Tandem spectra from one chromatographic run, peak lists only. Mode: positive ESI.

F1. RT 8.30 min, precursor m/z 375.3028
91.0539	10
97.0637	11
101.0568	10
109.0648	11
113.0594	9
119.0830	9
121.0996	11
123.0801	30
131.0912	10
135.0755	20
155.0832	10
177.1295	9
179.1413	100
205.1619	9

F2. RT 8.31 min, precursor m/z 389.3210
105.0690	11
107.0859	12
109.0648	15
121.1019	13
123.0797	44
131.0831	17
135.0795	16
147.1137	10
159.1152	15
163.1078	11
177.1259	18
179.1415	100
180.1465	23
193.1610	12

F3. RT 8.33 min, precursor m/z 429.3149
98.9769	10
126.8938	8
131.0865	9
147.1088	7
150.0587	9
201.1284	9
303.2697	8
313.1887	8
371.2198	10
389.3000	13
406.2457	8
411.2831	100
412.2841	35
427.3356	15

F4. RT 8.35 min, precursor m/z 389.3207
109.0650	20
109.0976	20
123.0789	39
131.0853	25
133.0974	17
147.0441	14
149.0976	22
173.1296	12
175.1498	12
179.1422	100
180.1442	17
193.1583	12
205.1630	17
217.7821	12

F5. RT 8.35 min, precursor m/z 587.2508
184.8809	40
226.9488	79
289.9692	45
306.2271	43
335.1951	39
372.2102	36
455.8243	41
456.2366	39
482.2074	62
483.2163	38
485.2319	41
511.2126	100
543.2312	48
545.2531	52

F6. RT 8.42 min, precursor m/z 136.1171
55.9838	8
93.0544	10
97.9561	10
102.9242	9
104.0507	14
105.0613	15
106.0642	46
107.0679	9
109.0498	8
120.0800	45
121.0876	100
122.0921	19
133.0860	11
134.0949	32

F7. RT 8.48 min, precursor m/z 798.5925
103.0375	17
115.0172	10
132.1214	10
157.0993	8
184.0725	100
185.0731	12
257.1857	8
331.2394	11
335.1118	8
353.8482	7
393.2486	8
430.2956	8
482.3741	8
780.5441	11

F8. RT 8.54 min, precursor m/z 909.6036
158.9644	100
216.9192	46
226.9500	77
262.9361	39
304.9742	39
362.9220	43
403.3554	40
459.3102	51
482.7881	40
498.9163	52
574.8582	50
676.3759	42
797.4841	38
823.5746	41

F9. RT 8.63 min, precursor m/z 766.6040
104.1127	7
184.0732	100
185.0774	12
226.9520	10
288.9213	13
387.2913	7
403.2995	7
406.2906	6
408.3269	7
424.8952	7
447.9087	8
511.8638	7
586.0201	7
726.2733	7

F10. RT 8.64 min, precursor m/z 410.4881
154.9774	39
186.2166	85
203.1100	93
209.1185	75
215.2613	78
221.0075	87
235.1378	78
242.2915	100
258.1507	82
305.2048	66
305.2535	78
352.1809	55
353.1788	48
353.2461	63

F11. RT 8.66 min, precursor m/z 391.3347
95.9810	10
97.0995	7
123.0798	14
137.0949	13
165.0920	7
177.1267	7
179.1429	100
180.1446	7
181.0802	7
184.8868	7
193.1577	8
194.1575	7
335.2524	12
378.1862	8

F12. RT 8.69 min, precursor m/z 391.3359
123.0816	57
124.0841	12
125.0161	13
131.0029	12
167.1414	21
179.1433	100
192.1908	13
195.1709	13
283.2685	15
303.2158	13
317.2572	20
335.2559	38
359.2759	13
360.3045	21

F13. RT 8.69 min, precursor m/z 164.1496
91.0543	12
120.0808	19
121.0915	12
122.0965	7
133.9371	4
134.0708	9
134.0952	100
135.1032	52
136.1060	21
138.1314	11
148.0888	12
148.1106	11
149.1199	4

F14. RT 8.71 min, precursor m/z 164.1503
91.0523	15
93.0707	18
105.0349	14
120.0800	31
121.0902	36
123.0963	18
133.0930	14
134.0959	100
135.1033	82
136.1089	35
138.0915	12
148.1134	15
149.1190	32
151.1192	13

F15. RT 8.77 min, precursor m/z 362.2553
104.9686	48
107.0803	47
109.0654	48
121.1061	40
122.9770	49
149.0273	43
179.1438	100
180.1545	56
215.1762	57
226.9429	46
265.2133	36
271.2169	48
305.2043	50
360.1160	38

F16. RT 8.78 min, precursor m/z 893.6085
226.9524	51
294.9409	100
358.9189	83
417.9212	49
425.2231	54
447.9251	66
481.8568	60
549.7999	79
718.7301	61
782.3481	70
788.5615	54
833.5579	53
875.5010	61
889.5838	70

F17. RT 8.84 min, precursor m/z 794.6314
174.9356	18
184.0721	100
184.2130	17
185.0838	15
221.1192	19
226.9486	29
243.9414	21
311.9192	15
349.0272	15
421.3012	15
732.3467	15
733.4727	16
790.5660	28
792.4698	16

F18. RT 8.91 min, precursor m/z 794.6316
135.0634	16
158.9682	24
184.0738	100
185.0815	14
339.1421	16
381.1638	14
381.3154	17
424.8512	16
522.8375	15
526.7766	16
559.8239	16
598.0012	15
750.8069	14
757.3595	15

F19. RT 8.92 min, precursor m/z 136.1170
91.0515	7
94.0647	10
95.0842	8
104.0547	7
106.0646	15
107.0656	8
117.0555	7
118.0659	12
119.0714	8
120.0814	65
121.0878	100
122.0608	7
122.0915	13
134.0979	33

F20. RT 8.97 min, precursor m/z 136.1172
91.0350	5
93.0014	5
93.0551	7
93.0692	6
104.0538	6
106.0643	28
107.0684	5
117.0556	6
118.0647	6
120.0797	53
121.0871	100
122.0897	21
134.0472	5
134.0959	14

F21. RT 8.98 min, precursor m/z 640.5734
216.9250	32
227.9659	25
267.2650	33
297.2039	100
297.2086	36
300.8972	29
307.1257	26
356.2808	28
429.1844	26
497.4103	27
514.8937	27
567.3057	28
623.3054	27
638.5473	39

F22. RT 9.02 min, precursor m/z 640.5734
121.0994	23
129.9841	22
144.0978	24
178.1612	25
196.1782	25
200.9455	26
249.1573	34
267.2664	37
268.1348	29
297.2041	100
299.2119	32
370.9019	24
638.5347	47
638.6129	28

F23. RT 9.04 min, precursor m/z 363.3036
109.0618	12
121.1007	9
123.0795	56
123.1159	7
124.0826	7
133.1019	7
137.0970	6
149.1329	9
179.1426	100
180.1446	18
191.1794	6
193.1563	9
257.1881	7
307.2251	21

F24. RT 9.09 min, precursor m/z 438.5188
107.9679	88
134.9826	100
148.9353	89
172.9729	76
179.0720	68
207.1003	68
207.1575	92
209.0725	83
212.2383	64
266.1871	86
357.1018	65
365.1648	79
379.1892	62
436.2446	68

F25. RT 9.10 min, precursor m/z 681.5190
135.0011	21
164.0069	32
336.9326	20
353.2701	20
540.4755	100
541.4740	27
542.4867	31
544.2078	22
559.4872	29
638.4482	59
639.4564	31
640.4539	20
679.4669	20
679.5690	21

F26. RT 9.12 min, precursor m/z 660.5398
147.1144	7
195.0764	7
245.2248	11
252.8795	7
252.9080	7
262.2539	49
263.2565	10
280.2639	7
408.8835	8
489.8778	7
500.4865	60
501.4894	23
518.4913	100
519.4915	45

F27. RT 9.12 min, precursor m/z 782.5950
159.1249	6
184.0732	100
185.0781	9
309.1147	8
349.2105	7
362.9433	7
409.2256	7
514.9183	10
561.7850	7
644.8054	7
737.3825	7
764.5562	14
764.6261	8
765.5649	11

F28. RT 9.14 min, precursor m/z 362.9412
104.9697	41
121.1018	37
122.9797	34
135.0079	32
158.9616	100
179.1386	37
215.0159	34
226.9443	51
251.0912	33
277.1818	35
293.2150	38
331.2632	34
361.2466	47
361.3145	49

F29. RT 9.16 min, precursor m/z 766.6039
104.1027	4
184.0735	100
184.8972	4
185.0774	18
186.0763	4
200.9555	4
226.9488	9
304.0753	5
313.2778	4
349.2508	4
362.8554	4
362.9274	4
427.2415	4
464.8767	5

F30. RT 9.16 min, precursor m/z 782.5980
124.9958	8
151.1093	8
161.0913	7
184.0726	100
186.0817	8
235.9070	8
298.8749	7
305.8199	8
382.9139	8
393.2837	12
404.9310	11
411.1676	7
643.3799	7
764.5500	14

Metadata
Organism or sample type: Acropora yongei
Acquired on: maXis
Preparation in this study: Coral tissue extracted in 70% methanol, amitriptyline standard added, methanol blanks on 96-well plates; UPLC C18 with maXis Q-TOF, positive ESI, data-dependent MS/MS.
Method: C18 UPLC, positive ESI, maXis Q-TOF
Material: coral tissue extract
Extract: 70% methanol
Study: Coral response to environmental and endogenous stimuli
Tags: coral, bleaching, growth, ontogeny
